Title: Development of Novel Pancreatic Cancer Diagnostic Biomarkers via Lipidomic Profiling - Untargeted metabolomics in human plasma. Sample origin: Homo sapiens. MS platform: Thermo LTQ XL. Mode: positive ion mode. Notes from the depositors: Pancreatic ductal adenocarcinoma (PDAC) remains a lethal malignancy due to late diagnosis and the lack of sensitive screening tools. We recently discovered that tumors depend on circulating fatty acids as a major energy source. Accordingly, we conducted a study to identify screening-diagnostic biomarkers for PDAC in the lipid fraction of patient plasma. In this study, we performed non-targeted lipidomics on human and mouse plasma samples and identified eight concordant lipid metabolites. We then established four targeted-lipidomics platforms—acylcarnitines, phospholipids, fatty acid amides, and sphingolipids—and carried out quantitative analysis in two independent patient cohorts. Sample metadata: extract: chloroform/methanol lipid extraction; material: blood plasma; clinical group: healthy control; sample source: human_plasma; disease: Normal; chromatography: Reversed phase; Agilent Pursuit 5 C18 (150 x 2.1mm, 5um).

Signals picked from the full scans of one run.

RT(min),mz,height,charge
0.26,195.035,4.1e5,-
0.27,121.124,4.5e5,-
0.74,177.006,3.5e5,-
0.85,121.121,3.7e7,-
0.93,191.022,3.7e5,-
0.99,195.035,5.2e5,-
1.03,121.121,4.8e7,-
1.03,115.308,4.0e5,-
1.08,138.906,1.0e6,-
1.09,162.112,1.9e6,-
1.09,80.947,1.6e6,-
1.09,96.921,1.1e6,-
1.10,114.066,1.5e6,-
1.14,118.086,2.9e6,-
1.14,116.070,1.5e6,-
1.14,83.046,9.3e6,-
1.14,203.052,6.7e6,-
1.14,136.047,1.3e6,-
1.14,115.036,1.3e6,-
1.15,216.922,1.1e6,-
1.17,281.171,2.4e6,-
1.18,140.067,1.4e6,-
1.18,152.021,9.2e5,-
1.19,219.025,3.2e6,-
1.19,158.963,3.1e6,-
1.19,226.950,2.6e6,-
1.19,106.950,1.5e6,-
1.19,174.937,1.1e6,-
1.20,90.976,4.0e6,-
1.20,242.924,1.6e6,-
1.22,135.002,1.3e6,-
1.30,132.101,7.0e6,-
1.30,166.085,1.9e6,-
1.30,157.083,1.9e6,-
1.30,245.120,8.6e5,-
1.35,245.114,9.7e5,-
1.36,414.213,9.2e5,-
1.43,205.074,1.8e6,-
1.43,145.016,1.5e6,-
1.47,207.158,7.9e6,-
1.47,229.140,7.5e6,-
1.47,224.184,3.2e6,-
1.51,359.202,2.4e6,-
1.51,391.228,2.0e6,-
1.57,281.171,6.5e5,-
1.63,405.244,1.3e6,-
1.63,373.218,1.0e6,-
1.70,398.239,8.5e6,1
1.70,376.257,3.6e7,1
1.70,393.284,2.6e7,1
1.74,121.122,3.8e7,-
1.78,421.316,7.2e5,-
1.79,61.064,1.2e7,-
1.81,419.259,8.3e5,-
1.94,260.192,6.0e5,-
1.94,286.142,5.2e5,-
1.94,62.068,4.3e5,-
1.94,189.096,4.1e5,-
1.99,317.171,4.6e5,-
2.10,121.122,3.3e7,-
2.10,316.247,4.8e5,-
2.14,392.252,4.8e5,-
2.14,409.279,3.2e5,-
2.17,121.121,3.7e7,-
2.22,199.168,5.3e5,-
2.22,103.111,2.0e7,-
2.29,260.230,1.0e6,-
2.29,83.046,6.2e5,-
2.36,260.202,5.1e5,-
2.38,122.125,2.9e6,-
2.38,244.226,4.8e5,-
2.38,195.035,4.9e5,-
2.42,121.122,4.3e7,-
2.42,79.075,4.6e6,-
2.42,104.114,1.4e6,-
2.42,157.083,7.8e5,-
2.42,249.181,5.2e5,-
2.49,135.101,1.4e6,-
2.49,149.116,5.3e5,-
2.49,62.068,5.0e5,-
2.49,189.096,3.7e5,-
2.72,274.273,7.8e5,-
2.77,121.121,3.6e7,-
2.86,313.142,1.2e6,-
2.87,281.171,4.3e6,-
2.88,259.189,1.2e7,1
2.88,276.215,1.2e6,-
2.90,185.116,1.0e6,-
2.90,288.288,2.8e6,-
2.93,279.158,5.6e6,1
2.93,301.139,2.7e6,-
2.93,205.084,1.7e6,-
2.98,157.083,5.7e5,-
3.04,200.200,6.5e5,-
3.06,393.309,3.1e7,1
3.06,415.291,2.3e6,1
3.18,288.288,1.8e6,-
3.21,290.283,3.3e6,-
3.23,273.205,7.5e5,-
3.24,291.286,7.3e5,-
3.26,199.168,4.9e6,1
3.26,287.220,4.1e6,1
3.26,304.247,2.8e6,-
3.26,111.116,1.1e6,-
3.28,309.202,3.0e6,-
3.30,83.046,4.8e5,-
3.33,247.225,8.0e5,-
3.33,269.207,5.0e5,-
3.33,264.252,3.9e5,-
3.38,329.257,8.9e5,-
3.44,185.116,3.3e5,-
3.48,468.306,1.9e6,1
3.48,542.321,1.5e6,-
3.48,490.288,4.8e5,-
3.52,301.215,6.6e5,-
3.52,285.241,4.4e5,-
3.52,323.197,4.2e5,-
3.53,309.202,4.0e5,-
3.59,185.116,3.1e5,-
3.59,121.121,3.0e7,-
3.59,316.320,5.1e5,-
3.59,62.068,3.7e5,-
3.61,494.321,2.4e6,1
3.61,516.303,6.5e5,-
3.63,299.257,5.3e5,-
3.67,195.035,4.4e5,-
3.67,228.231,1.2e6,-
3.71,568.337,2.2e6,1
3.73,482.321,6.8e5,-
3.74,544.337,2.0e6,1
3.74,526.290,5.6e5,-
3.78,520.337,1.0e7,1
3.78,542.319,1.0e6,-
3.79,200.200,1.2e6,-
3.80,301.236,4.5e5,-
3.81,303.230,1.2e6,-
3.81,478.290,5.1e5,-
3.84,281.171,4.3e5,-
3.86,498.343,4.4e5,-
3.88,344.256,2.7e6,1
3.88,327.230,1.5e6,-
3.88,349.212,1.0e6,-
3.90,315.252,5.9e5,-
3.90,275.256,3.4e5,-
3.91,316.319,9.4e5,-
3.92,518.319,1.7e6,1
3.92,522.353,5.6e5,-
3.92,546.353,5.2e5,-
3.98,496.337,2.9e7,1
4.03,315.251,4.1e5,-
4.03,313.272,3.5e5,-
4.06,242.246,1.0e6,-
4.07,522.353,1.1e7,1
4.08,544.335,1.2e6,-
4.11,372.309,9.7e5,-
4.14,325.308,2.7e6,-
4.14,214.252,1.1e6,-
4.14,281.171,6.1e5,-
4.15,480.343,2.2e6,-
4.17,256.262,1.0e7,1
4.17,278.244,1.1e6,-
4.17,365.301,1.1e6,-
4.20,510.353,2.1e6,-
4.20,343.319,1.7e6,-
4.24,482.358,4.2e6,-
4.26,282.278,9.5e6,1
4.26,269.225,1.6e6,-
4.28,228.231,2.0e7,1
4.28,270.278,1.6e6,-
4.29,525.372,9.3e5,-
4.31,346.272,3.8e6,-
4.32,353.265,1.6e6,-
4.32,331.282,1.5e6,-
4.32,348.309,1.4e6,-
4.32,508.373,1.2e6,-
4.34,135.101,7.0e5,-
4.37,283.273,4.3e6,-
4.37,230.247,3.3e6,-
4.37,374.324,9.2e5,-
4.39,546.350,3.1e6,1
4.41,199.168,3.7e5,-
4.44,524.368,1.5e7,1
4.45,318.314,1.2e6,-
4.45,104.114,6.4e5,-
4.47,298.309,3.9e6,1
4.49,260.192,3.8e5,-
4.50,316.319,1.1e6,-
4.51,300.288,5.5e5,-
4.52,242.247,5.1e6,1
4.53,292.260,7.7e5,-
4.54,270.278,1.7e7,1
4.55,324.325,7.2e5,-
4.60,371.313,6.5e5,-
4.63,284.293,9.9e6,1
4.63,306.275,8.6e6,1
4.63,413.264,8.1e6,1
4.66,391.282,2.9e7,1
4.66,149.022,1.8e6,-
4.66,279.158,1.4e6,-
4.68,473.315,2.1e6,-
